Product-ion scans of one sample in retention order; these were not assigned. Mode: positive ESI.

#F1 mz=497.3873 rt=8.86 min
87.0429:57 98.9821:27 137.0094:21 138.0032:25 153.0058:77 155.0053:20 155.0679:26 171.0121:54 171.1163:25 176.0806:30 203.1261:23 205.1152:33 212.0829:21 223.1179:22 231.0764:31 239.1102:43 242.2788:24 244.2935:20 259.0030:31 279.1544:29 331.2120:24 343.1759:23 391.3193:36 429.3586:28 435.2339:33 439.4321:22 455.7311:21 475.4026:94 476.3946:26 477.3961:21 489.8781:21 494.5657:999 495.2318:22 495.3533:35 495.5692:780 497.3813:419

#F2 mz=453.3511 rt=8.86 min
76.0379:61 82.0718:56 97.1013:59 137.0139:59 153.0036:71 166.1194:76 187.0373:177 202.9681:56 209.1960:74 219.1747:79 297.1594:49 355.1841:74 368.9839:56 404.3678:47 412.0211:59 414.1801:47 432.3423:44 435.3839:49 436.4040:74 450.3852:64 451.3130:125 453.3499:999

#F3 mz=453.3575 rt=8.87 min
87.0445:67 98.9836:124 121.1026:70 133.0841:65 137.0098:52 141.1604:54 171.0160:59 185.1169:78 187.0358:337 188.0396:59 190.8877:57 210.9837:67 223.1490:46 251.2349:41 265.1759:59 290.1046:39 295.1901:61 298.2496:37 313.2849:41 345.0609:57 391.2971:46 406.3835:57 436.4054:41 451.1943:89 451.3177:98 453.3520:999

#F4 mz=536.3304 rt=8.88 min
88.0452:54 117.0886:66 173.1361:44 183.2206:52 186.1302:70 187.1057:119 205.1960:74 211.9900:44 214.9807:72 215.0172:50 223.0605:64 229.0042:111 231.9686:52 232.9887:66 244.2929:56 253.0479:97 280.2633:58 281.2969:80 282.2785:999 283.0287:48 283.2624:94 283.2866:161 299.3052:97 309.1088:129 311.2699:58 328.1235:56 355.0633:50 365.1686:193 366.1662:66 371.0928:52 421.2308:255 460.2763:50 477.2844:275 493.1376:56 533.2950:56 534.4812:48

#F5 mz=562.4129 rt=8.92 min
281.2928:211 282.2801:999 283.2849:122 299.3069:142 309.3266:115 310.3112:944 311.3139:228 327.3360:174 559.3816:102 560.3870:33

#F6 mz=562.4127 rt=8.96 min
281.2960:124 282.2798:969 283.2834:147 299.3059:157 300.3070:29 309.3292:152 310.3108:999 311.3156:118 327.3379:210 559.3909:43 560.3943:44

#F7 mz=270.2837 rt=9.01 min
95.0849:974 139.1082:675 157.0860:999 171.0777:749 212.2436:574 234.1537:425 238.1317:425 242.2426:649 251.1943:600

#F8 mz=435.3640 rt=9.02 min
83.0866:53 98.9827:999 111.1131:51 116.9930:317 162.9114:44 169.0643:51 175.1135:46 177.1586:44 181.0748:53 192.1083:40 197.0088:46 197.9666:51 198.9919:84 201.1536:40 211.0188:59 214.0023:46 214.9855:93 215.1670:78 223.1331:40 228.9982:78 231.0125:59 248.0044:46 251.2037:42 269.0906:46 281.1019:44 283.0873:57 322.1322:57 360.0335:40 377.2542:40 378.2342:44 394.0197:44 416.2855:51 421.3378:40 433.3094:214 433.3678:53 435.3668:61

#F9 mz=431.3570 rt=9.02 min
89.0525:89 119.0871:108 137.0643:124 138.9087:105 161.1310:70 164.0871:83 164.1080:102 164.9896:73 165.0521:118 165.0876:229 167.0699:519 171.0128:70 175.0758:121 179.9984:80 181.0825:76 188.9074:76 193.0424:73 197.0144:169 202.0965:89 207.0982:226 209.9204:73 213.0079:76 215.9910:102 217.0046:150 221.1150:86 231.0131:156 232.9867:73 233.0058:70 235.1774:105 253.2582:73 297.0923:105 301.0963:73 348.2285:76 376.3016:95 429.2861:312 431.3529:999

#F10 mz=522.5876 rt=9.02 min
117.0880:40 123.0826:28 153.1603:39 179.1052:34 188.9048:40 208.9133:73 209.9142:27 223.0485:28 225.0454:77 227.0403:29 227.2022:42 231.1441:24 251.1331:22 270.3161:33 299.0496:32 299.1905:26 300.0582:24 301.0521:26 307.8117:34 364.9964:56 372.9794:26 374.1315:24 381.2584:23 384.9547:32 385.1383:27 433.2441:38 465.2495:32 477.3877:29 507.2235:32 507.4222:45 519.4010:22 519.4456:31 520.4642:27 520.5825:37 520.9734:45 522.5950:999

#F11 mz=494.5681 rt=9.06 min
93.9216:26 95.0141:15 98.9845:41 104.1026:11 130.0860:15 137.0068:13 147.1157:13 175.1451:19 203.1042:14 215.1811:12 223.1190:11 234.1750:10 242.2866:15 279.0836:11 298.7211:23 327.2086:15 347.2998:10 382.1768:12 399.0526:16 400.7878:11 432.2142:13 435.3620:9 436.2256:11 454.3372:29 454.3723:16 456.7468:11 475.4032:33 476.4105:10 477.2869:15 492.5506:27 494.5656:999

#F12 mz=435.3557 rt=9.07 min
85.0998:59 87.0431:59 98.9846:999 138.0645:52 151.0741:42 164.0811:57 167.0678:59 197.0122:46 200.9966:67 210.9874:79 214.0027:93 215.0172:50 215.0637:50 217.0047:69 227.1936:48 229.0045:107 230.0043:46 230.9965:44 231.0195:59 232.9985:50 237.1889:67 247.0168:54 259.1259:44 267.1697:50 283.2645:89 284.2709:59 285.1863:44 297.0784:69 301.2942:69 302.0862:46 311.2873:50 313.2563:79 320.0842:40 340.0508:55 377.3313:67 433.2994:200

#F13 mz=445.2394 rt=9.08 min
83.0832:81 91.0538:52 107.0910:97 130.0602:45 142.9509:86 151.0240:76 211.1437:69 229.0063:69 229.1880:83 255.2355:62 299.0671:76 331.2105:40 335.2586:76 343.9997:71 353.2303:52 359.0392:88 360.0198:59 366.1336:59 377.0229:71 380.2164:38 399.2354:138 409.1981:43 443.0594:57 443.2976:352 443.3285:402 445.2391:999

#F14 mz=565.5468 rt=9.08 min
281.2947:144 282.2792:999 283.2823:166 284.2838:37 299.3060:186 300.3079:24 309.3282:147 310.3108:936 311.3134:212 327.3350:169 328.3403:40

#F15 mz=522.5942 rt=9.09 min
81.0635:49 109.0643:36 133.0858:31 139.9434:28 189.1516:33 190.8976:69 196.0627:48 208.9160:54 223.0582:42 225.0472:57 226.0450:27 228.9988:55 229.1971:45 247.8285:27 251.8735:24 265.9598:27 280.7285:70 299.0601:36 321.0376:34 345.2170:37 404.2491:28 431.3504:25 447.2945:49 469.4427:34 478.4212:31 493.8419:33 496.8184:24 504.4371:34 507.3990:31 508.4138:25 519.3979:33 519.4362:33 520.3432:24 520.3851:24 520.5930:133 522.5950:999

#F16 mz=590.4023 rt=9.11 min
113.0590:44 115.0731:28 117.0923:85 123.1209:32 144.0949:38 175.1320:88 190.8982:31 205.0483:31 210.9902:36 211.1471:39 213.0107:40 219.1121:38 233.1766:76 268.9746:30 274.9929:41 310.3097:203 318.2518:30 370.2421:44 423.1862:36 529.4750:32 557.4072:34 564.3825:30 587.3049:36 587.3766:48 587.4850:32 587.5464:999 588.3287:40 588.4536:44 588.5524:494 590.3986:85

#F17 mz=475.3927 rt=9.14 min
98.9862:113 105.0703:54 119.0657:38 121.0093:52 131.0795:70 153.0014:126 154.0034:121 157.0099:36 159.1155:81 163.0715:41 170.9084:38 171.0138:470 177.1247:94 179.1097:43 198.9898:59 208.1726:63 219.1365:245 220.1356:40 239.0642:40 239.1177:77 249.1390:38 251.0481:50 267.1667:38 274.9280:41 285.1399:63 331.1904:52 365.1743:52 431.3549:38 455.3903:45 457.2522:45 458.2306:49 459.2875:38 472.3694:52 473.3084:265 473.3545:115 475.3976:999

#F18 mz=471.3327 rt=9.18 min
85.0996:67 97.0710:90 118.0311:76 122.0608:76 155.0159:166 171.0187:70 172.0954:55 198.9897:64 223.1238:96 295.2845:64 307.0866:79 314.9446:96 361.1652:70 362.1297:47 385.2111:55 391.1224:50 398.3789:64 415.3648:58 437.1008:55 468.2882:61 468.5368:163 469.3703:73 469.4612:90 471.3275:999

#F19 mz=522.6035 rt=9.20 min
111.0803:32 119.0868:34 171.1148:29 180.9129:21 190.9047:112 195.1713:24 206.9197:19 208.8956:43 223.0600:29 225.0274:26 229.0088:21 242.0795:23 242.2853:37 266.9986:21 297.2900:22 299.0494:29 299.0927:19 301.0586:29 307.1488:34 328.8087:33 353.3370:22 354.9853:21 416.0267:23 454.9019:35 475.2805:23 495.8412:18 503.2912:26 505.0930:25 508.4245:29 519.4472:19 520.2840:30 520.4167:23 520.5810:64 522.5962:999

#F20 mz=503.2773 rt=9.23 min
96.0154:329 117.0289:235 121.0676:235 155.0170:223 156.0166:611 160.0900:317 162.9027:270 203.1778:212 216.0374:212 225.1144:259 227.0239:329 249.1827:341 271.2384:329 275.1197:388 279.2316:388 305.2101:341 341.1962:282 399.2340:294 431.3443:235 432.3554:341 437.4398:259 452.9469:270 457.2767:999 477.4170:470 484.2772:446 501.3427:505

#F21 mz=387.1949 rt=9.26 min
137.1337:62 149.0458:41 168.0562:83 296.1875:41 305.1834:59 339.3403:93 341.1063:85 341.1898:150 345.0989:90 368.2276:44 384.2820:44 385.2560:328 387.1996:999

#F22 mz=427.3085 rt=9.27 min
80.9514:46 103.0350:70 133.0834:68 137.0589:192 149.0588:97 151.0735:208 157.1194:65 159.1195:70 165.0561:219 165.0898:81 167.0688:625 175.0730:246 179.0713:79 179.1423:79 180.1006:62 181.0829:60 189.0808:103 193.0829:62 206.0876:65 207.1069:70 262.1615:84 276.1731:62 277.1927:57 284.7390:81 327.0061:81 379.3125:54 382.3343:81 402.3311:51 403.3480:135 405.2621:68 413.3495:51 424.4531:60 425.2779:119 425.3561:49 425.4562:57 427.3036:999

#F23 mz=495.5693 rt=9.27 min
87.0424:111 98.9856:66 132.1015:45 137.0096:89 171.0151:98 172.0140:53 187.0350:323 193.1154:41 203.1303:34 205.0472:72 218.1200:30 221.1104:32 226.8936:24 240.2762:44 242.2838:72 244.9257:25 261.1361:46 261.1744:25 270.2528:37 283.1656:31 375.2102:35 375.2956:38 380.8180:30 381.6674:24 391.3108:25 453.2404:55 453.3320:743 454.3376:157 455.3405:105 475.3560:25 475.3998:202 479.3037:28 493.2288:108 493.3242:89 493.5399:62 495.5713:999

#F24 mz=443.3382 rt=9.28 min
107.9669:119 147.0804:200 189.1133:108 191.1760:119 213.0594:119 258.1151:221 284.0005:173 288.1013:135 332.0429:97 383.0982:130 399.2249:162 400.2606:108 405.1951:135 425.3261:124 426.3251:119 437.1324:108 441.4149:86 443.3350:999

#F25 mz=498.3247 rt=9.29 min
87.0436:46 104.9821:52 121.0153:42 132.0793:54 153.0038:102 162.9044:52 163.9100:66 171.0129:351 187.0368:40 188.0421:50 254.9985:64 256.2531:46 284.8040:40 319.2037:46 324.3220:60 333.2409:38 431.0940:48 431.3576:66 431.8929:38 453.3362:62 454.3467:155 458.3580:36 466.3521:38 475.3987:150 476.3994:187 477.3955:160 494.4175:46 494.5763:40 495.2805:74 495.4310:88 495.5695:999 496.3206:56 496.3802:66 496.4393:100 496.5800:311 498.3276:116

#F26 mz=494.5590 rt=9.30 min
87.0533:224 117.0884:141 155.0166:122 171.0145:352 187.0382:583 188.0502:154 203.1290:102 227.1174:147 242.2817:160 267.1624:179 269.2936:154 270.3104:147 325.1275:147 326.2162:115 327.2174:224 329.1372:179 409.9872:160 411.3164:160 431.1032:160 432.1160:141 433.3620:128 436.2634:167 436.4007:128 437.3485:102 453.3350:999 454.3280:397 455.2148:186 475.3959:250 476.3948:198 492.5606:275

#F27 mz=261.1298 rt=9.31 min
119.0854:52 121.0683:39 177.1042:37 189.0776:52 230.1325:49 230.2281:49 231.7343:43 233.0832:43 261.1309:999

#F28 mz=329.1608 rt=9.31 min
90.9787:77 95.0116:65 158.9658:159 171.1412:50 191.0270:74 199.1500:82 241.0744:124 283.1559:47 283.2805:65 286.1171:68 308.2220:56 311.3171:53 312.1492:65 317.1978:71 327.2195:115 327.3788:100 329.1574:999

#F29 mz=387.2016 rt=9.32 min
82.0716:45 97.1000:59 126.1337:42 164.1111:47 173.0102:57 190.9052:57 191.1429:37 194.0611:37 218.0962:42 251.2330:49 304.0975:75 339.3537:47 341.1873:136 371.1738:63 382.1476:44 384.6834:50 385.1125:40 385.2573:209 385.3519:68 387.1978:999

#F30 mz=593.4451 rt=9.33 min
87.0466:131 108.0840:103 117.0923:999 133.0881:125 160.1133:128 173.1148:100 175.1334:702 176.1388:103 186.1273:331 192.0090:119 195.0005:94 197.0137:147 197.1149:100 204.1440:131 210.9851:103 229.0090:197 233.1705:169 239.0865:103 244.1694:94 291.2160:215 297.0854:103 309.3328:194 310.3136:559 327.3370:262 355.0716:328 386.9782:109 401.9828:109 433.3031:562 470.3578:109 494.4822:122 513.3536:100 590.3983:175 590.4384:128 590.7405:131 591.3660:150 591.4443:134

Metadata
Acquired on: maXis
Study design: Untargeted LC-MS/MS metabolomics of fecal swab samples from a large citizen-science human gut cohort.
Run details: run type: blank
Title: AmericanGut3K dataset
Repository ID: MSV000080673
